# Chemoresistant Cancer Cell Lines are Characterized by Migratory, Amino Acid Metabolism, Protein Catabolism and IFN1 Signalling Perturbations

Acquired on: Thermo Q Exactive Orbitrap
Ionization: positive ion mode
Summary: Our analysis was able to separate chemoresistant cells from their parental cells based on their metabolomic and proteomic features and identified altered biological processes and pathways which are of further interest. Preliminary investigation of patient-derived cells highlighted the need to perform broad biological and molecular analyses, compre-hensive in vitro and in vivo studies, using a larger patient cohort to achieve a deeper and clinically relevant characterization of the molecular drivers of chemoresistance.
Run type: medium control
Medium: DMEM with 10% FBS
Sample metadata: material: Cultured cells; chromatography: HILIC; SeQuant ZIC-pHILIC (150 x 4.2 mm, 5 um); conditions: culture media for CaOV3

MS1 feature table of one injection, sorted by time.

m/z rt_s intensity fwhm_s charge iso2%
146.9998 804 7.8e5 5 - -
146.9644 804 5.1e5 7 - -
876.8786 805 7.0e5 16 - -
950.8187 807 1.7e6 6 - -
701.4920 807 9.2e5 44 - -
386.1462 807 3.1e6 22 - -
212.0783 807 2.1e6 26 - -
391.1015 807 1.9e6 21 - -
950.9304 807 1.5e6 9 - -
252.1077 807 1.1e6 13 - -
351.1582 807 9.7e5 18 - -
385.1498 807 9.3e5 15 - -
333.8113 807 7.2e5 47 - -
877.3794 807 6.9e5 9 - -
171.1489 807 5.7e5 6 - -
115.0390 807 5.4e5 17 - -
200.1015 807 4.6e5 9 - -
85.0284 808 2.1e6 18 - -
390.1052 808 7.1e5 21 - -
133.1052 808 6.5e5 29 - -
120.9822 808 6.5e5 10 - -
180.0783 808 5.5e5 12 - -
283.1392 808 4.9e5 8 - -
304.1003 809 1.2e6 13 - -
176.0917 809 1.2e6 15 - -
315.0433 809 7.7e5 46 - -
248.1432 810 1.3e6 13 - -
168.0691 810 6.5e5 35 - -
227.1874 810 5.9e5 6 - -
305.5880 810 5.3e5 12 - -
249.1847 811 7.2e5 63 - -
290.0759 812 1.0e6 10 - -
399.0808 812 8.8e5 15 - -
286.0074 812 5.3e5 7 - -
212.0740 813 2.4e6 31 - -
203.0330 813 1.5e6 22 - -
212.1121 814 1.4e6 26 - -
415.1435 814 1.2e6 31 - -
274.0916 814 7.3e5 17 - -
284.0104 814 6.9e5 26 - -
212.0114 814 6.0e5 16 - -
225.1314 814 5.8e5 22 - -
624.1694 814 5.6e5 9 - -
340.2167 814 5.5e5 7 - -
209.9148 814 4.8e5 9 - -
204.0868 815 2.2e6 19 - -
204.0968 815 7.6e5 10 - -
322.8275 815 6.1e5 15 - -
178.1224 815 5.6e5 19 - -
163.0602 816 2.6e6 17 - -
144.9628 816 2.0e6 20 - -
145.0048 816 1.8e6 4 - -
281.0300 816 8.7e5 17 - -
423.0475 816 5.6e5 13 - -
172.1164 816 5.4e5 26 - -
384.1194 817 1.0e6 16 - -
219.0974 817 8.0e5 13 - -
316.0998 817 7.3e5 12 - -
193.0944 817 4.8e5 7 - -
97.0285 817 5.6e5 24 - -
348.0696 817 4.8e5 7 - -
144.9666 818 1.7e6 35 - -
212.0676 818 1.4e6 18 - -
292.1031 818 6.6e5 12 - -
310.1134 819 2.6e6 11 - -
215.0942 819 1.3e6 27 - -
332.0951 819 1.2e6 16 - -
308.0913 819 6.7e5 24 - -
855.9376 819 6.2e5 5 - -
166.0860 819 6.0e5 76 - -
145.0011 820 1.8e6 23 - -
236.0726 820 1.3e6 24 - -
212.1282 820 1.1e6 15 - -
151.8615 820 5.4e5 35 - -
290.2094 821 1.1e6 17 - -
146.9602 822 9.0e5 19 - -
212.1343 822 8.2e5 8 - -
272.2332 822 5.2e5 13 - -
300.2044 823 9.8e5 22 - -
414.7810 823 7.7e5 28 - -
600.4052 823 7.0e5 17 - -
284.1015 823 6.3e5 9 - -
340.2167 823 5.9e5 9 - -
279.1588 823 5.5e5 56 - -
306.1157 824 1.2e6 15 - -
375.2387 824 4.9e5 15 - -
149.0231 825 8.1e5 51 - -
241.1296 825 6.5e5 15 - -
260.1145 826 1.5e6 11 - -
144.9590 826 1.1e6 31 - -
388.1605 826 7.1e5 4 - -
184.0733 826 7.1e5 28 - -
158.1652 826 6.7e5 73 - -
187.1075 826 5.4e5 16 - -
391.1745 826 5.0e5 7 - -
349.7665 826 4.7e5 7 - -
205.1179 827 2.0e6 14 - -
385.1311 827 1.5e6 12 - -
248.1128 827 1.1e6 20 - -
144.9371 827 1.0e6 35 - -
212.0606 827 7.9e5 5 - -
146.9606 827 7.0e5 5 - -
147.0029 827 6.9e5 19 - -
950.9280 827 6.8e5 14 - -
209.1650 827 6.3e5 35 - -
324.8657 827 5.5e5 28 - -
506.7072 827 5.4e5 13 - -
297.0570 827 1.3e6 23 - -
413.2884 827 6.5e5 12 - -
124.0869 827 5.4e5 41 - -
145.0259 828 1.0e6 15 - -
246.0946 828 8.6e5 18 - -
221.0421 829 2.0e6 20 - -
111.0441 829 1.2e6 14 - -
219.1338 829 7.2e5 15 - -
372.7510 829 5.5e5 19 - -
423.1829 829 5.2e5 29 - -
129.0547 830 2.7e6 16 - -
90.0550 830 1.9e6 20 - -
495.2219 830 1.5e6 16 - -
855.8387 830 9.8e5 8 - -
129.0659 830 7.9e5 11 - -
104.1071 830 6.9e5 25 - -
228.1437 830 5.7e5 8 - -
264.0536 830 5.2e5 8 - -
147.0650 831 2.6e6 15 - -
191.1026 832 8.3e5 12 - -
227.1873 832 6.7e5 31 - -
342.1393 832 5.6e5 13 - -
147.0223 833 1.3e6 16 - -
417.1592 833 8.4e5 20 - -
123.9549 833 6.9e5 40 - -
144.0656 833 4.6e5 5 - -
180.0949 834 5.5e5 5 - -
950.8180 835 1.1e6 9 - -
227.0502 835 8.5e5 17 - -
85.0282 835 6.8e5 4 - -
304.0862 835 6.8e5 15 - -
365.2035 835 6.2e5 13 - -
180.0783 835 6.1e5 9 - -
322.8275 835 6.0e5 15 - -
104.9589 835 5.2e5 29 - -
212.0152 835 4.5e5 7 - -
282.1184 835 4.5e5 5 - -
309.0921 836 1.4e6 14 - -
114.0915 836 5.3e5 22 - -
134.0812 837 1.9e6 18 - -
121.9580 837 1.5e6 25 - -
542.1995 837 6.5e5 14 - -
226.1089 837 5.6e5 14 - -
520.2179 837 5.4e5 9 - -
347.0846 837 8.2e5 10 - -
189.0873 837 8.2e5 5 - -
104.0707 838 2.4e6 25 - -
130.0497 838 2.2e6 21 - -
131.9618 838 7.1e5 22 - -
390.1051 838 5.3e5 12 - -
164.0918 839 4.7e5 25 - -
163.0601 839 4.6e5 16 - -
385.1505 840 1.3e6 15 - -
413.0828 840 8.0e5 18 - -
356.2791 840 7.5e5 32 - -
125.9537 840 6.0e5 21 - -
147.0279 840 4.9e5 36 - -
150.1125 840 4.6e5 12 - -
123.0553 841 1.4e6 92 - -
353.0926 841 6.2e5 17 - -
225.1315 841 5.6e5 15 - -
246.8762 841 5.5e5 12 - -
391.1017 842 2.1e6 13 - -
144.9976 843 2.2e6 8 - -
144.9635 843 2.1e6 11 - -
244.8783 843 1.2e6 28 - -
349.7664 843 5.9e5 19 - -
273.0646 843 4.9e5 9 - -
186.0762 843 4.6e5 7 - -
300.2036 844 6.8e5 6 - -
472.3761 844 5.0e5 12 - -
144.9940 845 2.8e6 39 - -
351.2500 845 1.2e6 25 - -
372.7507 845 5.2e5 14 - -
506.7073 845 4.6e5 10 - -
86.0600 846 1.6e6 5 - -
233.0631 846 1.5e6 20 - -
128.9535 846 7.5e5 15 - -
146.9642 847 7.2e5 16 - -
322.8276 847 5.9e5 12 - -
144.9377 847 9.2e5 20 - -
950.7058 847 7.5e5 8 - -
252.1076 847 7.3e5 17 - -
445.1650 847 6.9e5 7 - -
244.2015 847 6.2e5 10 - -
146.9339 847 5.1e5 37 - -
279.1592 848 5.1e5 15 - -
123.9644 849 2.8e6 41 - -
146.1652 849 2.5e6 107 - -
132.9647 849 2.1e6 82 - -
300.2036 849 6.3e5 11 - -
322.8670 849 6.2e5 60 - -
153.8596 850 6.0e5 12 - -
